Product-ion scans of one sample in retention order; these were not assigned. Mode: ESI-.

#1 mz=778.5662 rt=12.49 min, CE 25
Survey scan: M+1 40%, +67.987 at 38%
Vs over 70%: 115.9198, 158.9751, 255.2323 | S 30 to 70%: 301.2149, 303.2323, 718.5386 | M 10 to 30%: 90.9527, 102.0375, 123.9496, 168.0449, 331.2641, 414.8844, 436.2167, 589.9642 | W up to 10%: 174.0551

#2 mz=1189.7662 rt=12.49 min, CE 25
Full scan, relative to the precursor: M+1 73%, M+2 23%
Vs over 70%: 152.9949 | S 30 to 70%: 279.2332, 1189.7670 | M 10 to 30%: 78.9578, 281.2483, 283.2633, 415.2244, 433.2364, 435.2515, 697.4831, 699.4929 | W up to 10%: 96.9683, 128.0423, 168.0512, 171.0058, 202.8570, 255.2329, 280.2351, 301.2292, 417.2401, 419.2583, 434.2402, 437.2650, 571.2547, 698.4827, 753.5118, 807.4014, 835.4885

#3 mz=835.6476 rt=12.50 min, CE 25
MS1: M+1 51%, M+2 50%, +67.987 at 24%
Vs over 70%: 785.6547 | M 10 to 30%: 775.6603 | W up to 10%: 78.9579, 152.9951, 168.0427, 283.2640, 284.2680, 301.2371, 303.2312, 748.5011, 774.6619

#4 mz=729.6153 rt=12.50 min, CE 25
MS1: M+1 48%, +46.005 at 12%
Vs over 70%: 84.0078 | S 30 to 70%: 301.2178 | M 10 to 30%: 113.0320, 356.0556, 644.5954, 729.6082

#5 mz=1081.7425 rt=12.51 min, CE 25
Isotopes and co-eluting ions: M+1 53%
Vs over 70%: 279.2327, 281.2485 | S 30 to 70%: 327.2334 | M 10 to 30%: 283.2421, 405.3015 | W up to 10%: 188.1854, 228.9300, 255.2333, 279.2663, 301.2216, 303.2334, 329.2506, 487.3040, 773.0869, 825.5641

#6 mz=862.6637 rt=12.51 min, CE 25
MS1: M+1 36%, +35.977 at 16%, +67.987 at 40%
Vs over 70%: 785.6559 | S 30 to 70%: 862.6674 | M 10 to 30%: 231.3033, 802.6745 | W up to 10%: 98.2650, 170.2367

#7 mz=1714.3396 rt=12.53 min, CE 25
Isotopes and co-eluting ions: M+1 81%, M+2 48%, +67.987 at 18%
Vs over 70%: 112.9846, 785.6548 | W up to 10%: 78.6714, 78.9578, 82.9789, 87.2945, 168.0399, 193.6956, 301.2034, 301.2430, 688.9728, 721.5049, 845.6719, 994.0068, 1138.6295

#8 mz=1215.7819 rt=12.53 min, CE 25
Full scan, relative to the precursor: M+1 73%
Vs over 70%: 152.9950 | S 30 to 70%: 279.2331, 1215.7788 | M 10 to 30%: 78.9579, 307.2648, 415.2257, 433.2361, 697.4747 | W up to 10%: 148.8526, 160.0757, 176.9696, 281.2479, 301.2270, 435.2515, 439.8970, 461.2670, 463.2813, 598.1370, 723.5004, 725.4971, 756.1131

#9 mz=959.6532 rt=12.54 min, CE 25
Vs over 70%: 158.9763 | S 30 to 70%: 115.9197 | M 10 to 30%: 89.0234, 130.9828 | W up to 10%: 110.9343, 155.9405, 301.2158, 504.1638, 524.2415, 853.6370, 894.0671

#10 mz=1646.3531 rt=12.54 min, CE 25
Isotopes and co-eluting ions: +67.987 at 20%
Vs over 70%: 785.6545, 786.6575 | W up to 10%: 78.9579, 87.2940, 87.4055, 168.0422, 196.4068, 196.6579, 787.6599, 845.6772, 846.6758

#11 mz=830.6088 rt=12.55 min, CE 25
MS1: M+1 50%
Vs over 70%: 327.2329 | S 30 to 70%: 279.2328, 283.2397, 520.3775, 830.6072 | M 10 to 30%: 502.3657, 770.5671 | W up to 10%: 78.9579, 89.0229, 101.0231, 140.0109, 168.0417, 191.1806, 196.0374, 229.1956, 249.1861, 281.2509, 297.2234, 301.2068, 307.2703, 508.3378, 522.6588, 591.4796, 592.4832, 621.6063, 622.6056, 648.5475, 784.6603

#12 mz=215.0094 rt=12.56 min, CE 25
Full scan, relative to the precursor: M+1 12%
Vs over 70%: 215.0094 | W up to 10%: 214.9599, 215.1274

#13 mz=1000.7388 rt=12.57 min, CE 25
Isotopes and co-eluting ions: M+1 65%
Vs over 70%: 303.2328, 1000.7396 | S 30 to 70%: 255.2328 | W up to 10%: 150.8564, 259.2431, 301.2285, 696.4947, 714.5102, 790.7749, 895.9025, 945.3136, 991.1354

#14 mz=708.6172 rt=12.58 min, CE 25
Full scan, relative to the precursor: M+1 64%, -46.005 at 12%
Vs over 70%: 662.6103 | W up to 10%: 89.0233, 112.9847, 263.7792, 266.2473, 290.2281, 301.2215, 328.7254, 335.3345, 406.3709, 522.2583, 541.9981, 662.7424

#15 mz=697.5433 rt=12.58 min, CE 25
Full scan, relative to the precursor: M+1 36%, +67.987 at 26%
Vs over 70%: 281.2485, 651.6075 | S 30 to 70%: 168.0624, 333.1773, 373.4407, 526.9401, 527.0353, 638.1055

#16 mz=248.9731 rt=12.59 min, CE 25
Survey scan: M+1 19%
Vs over 70%: 248.9729 | W up to 10%: 112.9848

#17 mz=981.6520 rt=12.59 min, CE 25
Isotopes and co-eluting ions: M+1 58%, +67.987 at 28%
Vs over 70%: 112.9846 | M 10 to 30%: 180.9721, 785.6551 | W up to 10%: 229.2813, 301.2328

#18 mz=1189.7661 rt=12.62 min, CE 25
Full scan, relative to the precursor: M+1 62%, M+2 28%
Vs over 70%: 152.9950 | S 30 to 70%: 1189.7642 | M 10 to 30%: 78.9579, 279.2328, 281.2484, 283.2641, 415.2259, 433.2356, 435.2513, 697.4826, 699.4929 | W up to 10%: 96.9685, 171.0057, 226.0468, 280.2361, 301.2249, 417.2385, 419.2570, 434.2405, 437.2680, 489.2664, 651.4130, 672.4662, 698.4855, 755.5105, 925.1493, 931.7896

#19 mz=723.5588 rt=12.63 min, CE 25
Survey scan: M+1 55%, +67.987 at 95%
Vs over 70%: 283.2646 | S 30 to 70%: 78.0284, 152.9950, 281.2478, 295.2645, 303.2326, 413.0020

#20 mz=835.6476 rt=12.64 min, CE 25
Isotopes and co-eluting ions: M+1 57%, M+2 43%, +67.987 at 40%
Vs over 70%: 785.6550 | W up to 10%: 78.9579, 86.0278, 152.9944, 168.0421, 283.2644, 284.2672, 301.2042, 303.2325, 332.2673, 419.2560, 420.2606, 422.3133, 437.2662, 748.5024, 767.5486, 775.6548

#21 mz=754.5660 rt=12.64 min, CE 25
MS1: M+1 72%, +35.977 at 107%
Vs over 70%: 115.9198, 158.9747 | W up to 10%: 89.0234, 100.9327, 270.9096, 301.2003, 301.2362, 519.7617

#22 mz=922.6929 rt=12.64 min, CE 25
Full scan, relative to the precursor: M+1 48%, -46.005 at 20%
Vs over 70%: 303.2327, 862.6696 | M 10 to 30%: 112.9847, 576.4420 | W up to 10%: 88.0670, 154.0293, 179.0881, 254.1064, 259.2433, 301.2039, 301.2439, 362.1683, 447.6532, 887.0844

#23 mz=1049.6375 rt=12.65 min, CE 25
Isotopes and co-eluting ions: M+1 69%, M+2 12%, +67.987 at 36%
Vs over 70%: 112.9846 | M 10 to 30%: 180.9728, 248.9604 | W up to 10%: 157.0365, 176.0789, 229.1447, 301.2309, 785.6583, 972.1409

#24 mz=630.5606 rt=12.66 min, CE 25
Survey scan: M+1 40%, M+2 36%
Vs over 70%: 301.2320 | S 30 to 70%: 209.2003, 527.4497, 562.7817, 630.5677

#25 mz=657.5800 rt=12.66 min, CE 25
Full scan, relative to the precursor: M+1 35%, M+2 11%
Vs over 70%: 301.2346 | S 30 to 70%: 144.8947, 229.9651, 247.7674, 456.0778, 573.2955

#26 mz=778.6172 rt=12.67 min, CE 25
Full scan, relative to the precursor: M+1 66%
Vs over 70%: 112.9845 | W up to 10%: 115.9195, 158.9749, 255.2329, 301.2107, 303.2332, 331.2655, 718.5443

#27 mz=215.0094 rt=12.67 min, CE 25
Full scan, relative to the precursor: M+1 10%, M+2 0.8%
Vs over 70%: 215.0093 | W up to 10%: 214.9594, 215.1280

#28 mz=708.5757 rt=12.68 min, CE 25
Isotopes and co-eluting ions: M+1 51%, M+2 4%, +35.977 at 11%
Vs over 70%: 112.9846 | M 10 to 30%: 662.6082 | W up to 10%: 267.2317, 296.9395, 301.2281, 364.3569, 388.4708, 567.0344

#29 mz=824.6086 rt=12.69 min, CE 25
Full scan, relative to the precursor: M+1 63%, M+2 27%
Vs over 70%: 115.9197, 158.9746 | W up to 10%: 99.9250, 100.9327, 116.9274, 246.8672, 253.1892, 261.8716, 279.2332, 283.2648, 297.9320, 301.2248, 303.2357, 342.2223, 361.3139, 454.7609, 607.1795, 720.6758, 780.8565

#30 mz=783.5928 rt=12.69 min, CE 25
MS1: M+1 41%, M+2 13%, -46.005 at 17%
Vs over 70%: 277.1227 | M 10 to 30%: 146.0817, 217.1194, 477.4700 | W up to 10%: 106.9566, 130.0324, 259.1120, 277.0880, 294.8427

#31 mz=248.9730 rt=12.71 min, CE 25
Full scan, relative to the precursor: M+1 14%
Vs over 70%: 248.9729 | W up to 10%: 112.9846

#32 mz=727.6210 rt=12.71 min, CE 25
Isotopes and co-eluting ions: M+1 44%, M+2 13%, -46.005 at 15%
Vs over 70%: 301.2318 | S 30 to 70%: 94.9024, 143.9658, 229.7749, 508.0721, 538.2929

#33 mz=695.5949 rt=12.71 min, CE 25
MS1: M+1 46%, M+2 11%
Vs over 70%: 301.2328, 649.6248 | S 30 to 70%: 110.9417, 168.1328, 420.6783, 659.0682

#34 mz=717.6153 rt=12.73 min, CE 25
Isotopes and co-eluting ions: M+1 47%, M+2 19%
Vs over 70%: 84.0080 | S 30 to 70%: 632.6033 | M 10 to 30%: 83.0239, 301.2266, 390.3729 | W up to 10%: 82.1056, 82.9524, 119.0968, 136.0347, 164.1628, 230.1064, 301.1922, 397.3734, 705.3127

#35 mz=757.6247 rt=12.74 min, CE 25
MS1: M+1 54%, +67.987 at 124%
Vs over 70%: 757.6221 | M 10 to 30%: 140.0109 | W up to 10%: 78.9579, 95.0286, 123.0108, 168.0462, 255.2328, 256.2365, 262.2792, 294.8686, 301.1675, 301.2376, 302.1686, 303.1649, 309.2792, 310.2825, 337.3115, 338.3165, 607.2241

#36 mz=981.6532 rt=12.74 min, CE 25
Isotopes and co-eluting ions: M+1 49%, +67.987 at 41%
Vs over 70%: 112.9846 | M 10 to 30%: 180.9733, 785.6545 | W up to 10%: 209.1806, 730.1997, 965.0873

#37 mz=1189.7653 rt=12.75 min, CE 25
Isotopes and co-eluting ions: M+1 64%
Vs over 70%: 152.9950, 1189.7639 | S 30 to 70%: 279.2327 | M 10 to 30%: 78.9578, 281.2479, 283.2643, 415.2267, 433.2363, 435.2525, 697.4813, 699.4987 | W up to 10%: 95.9781, 125.9254, 171.0059, 280.2362, 301.2049, 301.2379, 416.2284, 417.2432, 419.2568, 434.2410, 437.2683, 489.2601

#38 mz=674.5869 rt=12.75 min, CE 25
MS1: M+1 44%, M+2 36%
Vs over 70%: 674.5880 | S 30 to 70%: 638.6057 | M 10 to 30%: 197.2201, 301.2012, 301.2362, 502.7302, 579.6680

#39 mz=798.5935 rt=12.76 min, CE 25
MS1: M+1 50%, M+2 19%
Vs over 70%: 115.9197, 158.9747 | M 10 to 30%: 100.9325 | W up to 10%: 99.9251, 111.8663, 141.1703, 151.0506, 168.0416, 229.7803, 255.2286, 279.2328, 469.3207, 504.1227

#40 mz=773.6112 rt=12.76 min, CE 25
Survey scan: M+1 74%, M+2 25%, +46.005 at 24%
Vs over 70%: 773.6127 | S 30 to 70%: 139.0060, 563.4485, 619.5092, 727.5187 | M 10 to 30%: 96.9590, 550.4409, 562.4412, 606.5001, 607.5128 | W up to 10%: 147.0265, 168.0436, 226.2088, 277.1208, 301.2178, 309.2806, 310.2858, 403.3599, 408.9836, 729.6228

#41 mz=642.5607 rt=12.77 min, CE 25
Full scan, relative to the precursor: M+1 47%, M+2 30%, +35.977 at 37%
Vs over 70%: 301.2310 | S 30 to 70%: 596.5942 | M 10 to 30%: 142.0585, 271.7442

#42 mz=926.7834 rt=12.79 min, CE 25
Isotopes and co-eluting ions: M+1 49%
Vs over 70%: 236.1053, 293.1767 | S 30 to 70%: 112.9841, 221.1545 | M 10 to 30%: 220.1460, 790.5463, 883.9552 | W up to 10%: 110.9370, 252.7997, 659.8998

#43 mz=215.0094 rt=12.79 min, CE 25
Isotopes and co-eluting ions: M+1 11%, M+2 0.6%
Vs over 70%: 215.0093 | W up to 10%: 214.9598, 215.0480, 215.0576, 215.1276

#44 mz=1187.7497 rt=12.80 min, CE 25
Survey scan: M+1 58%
Vs over 70%: 152.9950 | S 30 to 70%: 279.2332, 433.2361, 1187.7480 | M 10 to 30%: 78.9579, 281.2488, 415.2252, 435.2498, 697.4792 | W up to 10%: 89.9317, 96.9686, 112.9842, 131.9721, 139.1504, 171.0057, 280.2361, 301.2130, 416.2300, 417.2359, 433.2974, 434.2414, 489.2581, 569.2347, 695.4647, 696.4744, 833.4803

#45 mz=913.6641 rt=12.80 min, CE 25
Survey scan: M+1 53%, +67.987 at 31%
Vs over 70%: 112.9846 | M 10 to 30%: 785.6568 | W up to 10%: 110.9405, 135.9988, 151.0566, 221.9916, 301.2090, 301.2447, 537.9932, 581.9999

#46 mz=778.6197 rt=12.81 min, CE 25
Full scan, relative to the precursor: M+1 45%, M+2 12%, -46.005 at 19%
Vs over 70%: 112.9845 | M 10 to 30%: 255.2327, 718.5386 | W up to 10%: 90.8984, 115.9196, 139.0063, 144.9910, 166.1570, 171.0114, 211.2709, 228.9129, 231.8852, 301.2194, 303.2327, 331.2638, 341.9210, 687.1687

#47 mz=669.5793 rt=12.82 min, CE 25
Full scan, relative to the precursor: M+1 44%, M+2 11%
Vs over 70%: 301.2064 | S 30 to 70%: 79.0851, 86.0328, 356.2058, 628.5143, 653.7062

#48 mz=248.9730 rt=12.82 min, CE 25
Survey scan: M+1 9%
Vs over 70%: 248.9730 | W up to 10%: 112.9847

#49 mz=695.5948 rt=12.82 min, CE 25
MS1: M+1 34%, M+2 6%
Vs over 70%: 87.0077 | S 30 to 70%: 88.0028, 301.2175 | M 10 to 30%: 274.8321, 649.6218, 668.8364 | W up to 10%: 136.0434

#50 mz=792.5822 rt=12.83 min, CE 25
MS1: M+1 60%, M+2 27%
Vs over 70%: 115.9197, 158.9747 | W up to 10%: 100.9326, 106.9114, 116.9279, 126.9042, 169.9463, 255.2308, 279.1979, 279.2336, 283.2652, 301.2045, 301.2383, 303.2321, 329.2473, 400.6836, 659.9906

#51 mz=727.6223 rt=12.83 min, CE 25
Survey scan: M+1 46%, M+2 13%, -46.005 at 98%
Vs over 70%: 301.2158, 681.6230 | M 10 to 30%: 94.0905, 110.9377, 163.1087, 239.1811, 482.8693, 500.9442

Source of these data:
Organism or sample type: Mus musculus
Acquired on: Thermo Q Exactive Plus Orbitrap
Preparation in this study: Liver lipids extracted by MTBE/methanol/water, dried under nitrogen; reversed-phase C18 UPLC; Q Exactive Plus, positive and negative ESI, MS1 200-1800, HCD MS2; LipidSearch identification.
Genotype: wild type
Treatment: 24 h fasting, no NAC
Material: liver
Method: negative mode, reversed phase C18
Sample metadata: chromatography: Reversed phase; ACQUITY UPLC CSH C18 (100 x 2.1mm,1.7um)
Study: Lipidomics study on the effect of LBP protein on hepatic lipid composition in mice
